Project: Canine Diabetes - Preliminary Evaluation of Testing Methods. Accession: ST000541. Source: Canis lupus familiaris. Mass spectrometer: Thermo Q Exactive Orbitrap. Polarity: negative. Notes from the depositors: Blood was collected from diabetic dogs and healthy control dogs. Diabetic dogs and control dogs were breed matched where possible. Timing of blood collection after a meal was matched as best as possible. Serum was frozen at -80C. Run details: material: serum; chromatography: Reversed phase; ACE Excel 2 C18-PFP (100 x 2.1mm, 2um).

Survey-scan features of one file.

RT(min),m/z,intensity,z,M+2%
11.29,288.145,4.1e5,1,2
11.29,214.072,3.0e5,1,-
11.29,171.066,1.7e5,1,-
11.30,356.133,7.8e4,-,-
11.31,253.144,8.5e4,1,-
11.31,187.134,2.4e5,1,-
11.31,290.197,1.5e5,1,-
11.32,188.951,9.0e4,1,-
11.36,98.024,7.8e4,-,-
11.40,92.007,2.4e5,-,-
11.41,349.102,2.3e5,-,-
11.41,462.069,1.1e5,1,-
11.41,401.101,9.0e4,-,-
11.41,394.082,5.4e5,1,-
11.41,221.082,3.0e5,1,-
11.41,93.007,1.1e5,-,-
11.41,189.782,1.0e5,-,-
11.41,366.050,9.9e4,-,-
11.41,301.105,9.7e4,-,-
11.41,302.098,2.1e5,-,-
11.41,389.996,1.6e5,-,-
11.41,613.207,1.4e5,1,-
11.41,619.224,1.3e5,1,-
11.41,391.993,1.1e5,-,-
11.42,91.055,4.3e5,1,-
11.42,400.099,4.2e5,-,-
11.42,310.129,2.1e5,1,-
11.42,838.353,1.5e5,1,-
11.42,360.111,1.3e5,1,-
11.42,300.101,5.9e5,-,-
11.42,362.100,1.9e5,-,-
11.42,410.054,1.8e5,-,-
11.42,264.573,8.2e4,-,-
11.42,190.324,1.4e5,-,-
11.43,206.986,1.2e5,-,-
11.43,189.774,1.2e5,-,-
11.43,334.117,9.8e4,-,-
11.43,315.180,2.2e5,1,-
11.44,186.056,4.0e5,1,-
11.44,363.091,1.7e5,-,-
11.45,339.111,4.8e5,1,33
11.45,142.066,4.0e5,1,-
11.45,349.140,3.5e5,1,-
11.45,107.036,1.7e5,-,-
11.45,122.036,9.1e4,-,-
11.45,399.122,1.9e5,1,-
11.45,130.066,9.2e4,-,-
11.45,691.232,7.9e4,1,-
11.46,361.094,5.0e5,-,-
11.46,433.093,3.9e5,1,-
11.46,439.109,3.2e5,1,-
11.46,449.065,1.5e5,1,37
11.46,401.111,1.1e5,-,-
11.46,388.113,1.0e5,1,-
11.46,501.081,8.4e4,1,-
11.46,88.988,1.3e5,-,-
11.48,119.947,1.4e5,-,-
11.50,164.927,3.1e5,-,-
11.50,248.980,3.0e5,1,-
11.50,294.986,1.2e5,1,-
11.50,197.963,1.0e5,-,-
11.50,243.160,3.2e5,1,-
11.51,387.286,1.2e5,1,-
11.51,242.943,3.8e5,-,-
11.53,166.924,1.0e5,-,-
11.55,409.187,3.1e5,1,5
11.55,331.249,8.5e4,1,-
11.56,513.245,1.5e5,1,8
11.56,503.216,8.2e4,1,34
11.57,201.150,7.8e4,1,-
11.57,310.931,9.0e4,-,-
11.58,104.954,2.0e5,-,-
11.62,180.103,2.5e5,1,-
11.63,251.092,8.0e4,-,-
11.64,331.239,1.1e5,1,-
11.65,253.144,1.6e5,1,-
11.66,397.221,3.4e5,-,-
11.66,365.210,1.2e5,-,-
11.66,255.160,1.2e5,1,-
11.66,215.033,1.4e5,-,-
11.69,584.357,1.9e5,1,7
11.69,331.250,1.1e5,1,-
11.70,180.973,3.6e5,-,-
11.70,482.295,7.6e4,1,-
11.71,136.052,7.7e4,-,-
11.75,445.296,3.2e5,1,5
11.77,311.186,1.9e5,1,-
11.77,193.087,8.0e4,1,-
11.81,325.202,1.3e5,1,-
11.83,258.916,8.6e4,-,-
11.85,207.139,1.6e5,1,-
11.85,311.223,9.2e4,1,-
11.86,477.322,8.3e4,1,-
11.87,201.991,1.6e5,1,31
11.88,365.200,2.9e5,1,4
11.88,331.249,1.2e5,1,-
11.90,239.165,1.5e5,1,-
11.90,307.155,1.2e5,1,-
11.91,92.007,2.2e5,-,-
11.95,257.176,1.6e5,1,-
11.95,240.088,1.5e5,1,-
11.95,314.161,2.5e5,1,-
11.95,197.082,8.2e4,-,-
11.99,170.944,7.5e4,-,-
12.00,309.171,4.4e5,1,3
12.00,248.960,1.9e5,-,-
12.03,213.149,7.8e4,-,-
12.04,92.025,1.5e5,-,-
12.05,102.957,4.9e5,1,-
12.09,177.092,7.8e4,1,-
12.11,236.105,1.5e5,1,-
12.11,221.154,1.4e5,1,-
12.11,361.163,4.1e5,1,4
12.11,329.152,1.4e5,1,35
12.11,220.146,7.5e4,-,-
12.11,273.207,7.6e4,1,-
12.11,295.155,7.4e4,1,-
12.12,395.244,9.0e4,1,-
12.14,112.999,1.8e5,-,-
12.14,588.330,8.4e4,1,-
12.17,239.165,1.3e5,1,-
12.17,377.158,8.6e4,1,-
12.19,207.139,2.9e5,1,-
12.19,243.196,7.8e4,1,-
12.24,92.025,1.6e5,-,-
12.24,136.895,1.1e5,-,-
12.26,197.022,1.2e5,-,-
12.32,92.025,1.2e5,-,-
12.33,435.296,3.0e5,1,5
12.33,425.268,9.7e4,1,32
12.37,92.025,1.2e5,-,-
12.38,512.299,1.4e5,1,-
12.40,239.129,9.2e4,-,-
12.41,378.241,2.6e5,1,-
12.41,309.171,2.4e5,1,-
12.41,277.181,8.3e4,1,-
12.42,146.966,1.5e5,-,-
12.42,313.238,8.2e4,1,-
12.43,129.976,2.6e5,-,-
12.46,588.330,1.3e5,-,-
12.46,90.933,8.2e4,-,-
12.48,271.191,1.0e5,1,-
12.50,92.025,1.3e5,-,-
12.50,309.171,4.1e5,1,-
12.50,562.315,1.6e5,1,-
12.52,437.240,1.3e5,1,-
12.52,283.191,1.2e5,1,-
12.52,785.474,2.1e5,1,42
12.52,488.238,9.8e4,-,-
12.55,586.315,7.5e4,1,-
12.56,580.286,8.1e4,1,-
12.56,500.278,1.5e5,1,40
12.57,191.108,4.5e5,1,-
12.58,474.262,1.9e5,1,-
12.60,307.116,1.3e5,1,-
12.60,435.250,1.9e5,1,-
12.63,538.315,4.3e5,1,6
12.64,300.067,8.8e4,1,-
12.65,630.302,8.8e4,1,-
12.65,286.051,7.6e4,1,-
12.67,586.315,2.5e5,1,-
12.67,399.939,1.4e5,-,-
12.67,400.932,8.5e4,-,-
12.69,315.254,3.8e5,1,3
12.70,412.966,4.9e5,1,-
12.70,368.976,2.5e5,-,-
12.71,450.263,2.1e5,1,5
12.71,556.326,9.2e4,1,-
12.72,239.129,1.4e5,1,-
12.72,90.933,8.7e4,-,-
12.73,239.165,7.6e4,1,-
12.74,112.999,1.6e5,-,-
12.74,260.916,1.4e5,-,-
12.75,329.152,1.2e5,1,33
12.76,393.101,1.7e5,1,-
12.76,351.134,8.0e4,1,33
12.76,361.163,6.2e5,1,3
12.79,313.078,3.9e5,1,14
12.79,606.302,2.4e5,1,8
12.79,619.288,8.4e4,1,-
12.80,528.285,1.6e5,1,35
12.82,347.184,2.3e5,1,-
12.87,92.025,1.6e5,1,-
12.87,526.316,8.8e4,1,-
12.89,249.149,8.8e4,1,-
12.89,544.267,1.9e5,-,-
12.90,568.265,9.7e4,1,-
12.91,279.196,9.3e4,1,-
12.92,524.278,1.9e5,1,-
12.93,249.113,1.5e5,1,-
12.93,263.165,1.4e5,1,-
12.94,285.207,2.3e5,1,-
12.94,351.231,1.2e5,1,37
12.95,383.241,2.9e5,1,-
12.96,834.586,8.3e4,1,-
12.97,632.318,4.9e5,1,7
12.97,636.261,2.2e5,1,13
12.97,504.306,8.7e4,1,-
12.97,554.302,3.5e5,1,33
12.98,295.155,3.2e5,1,-
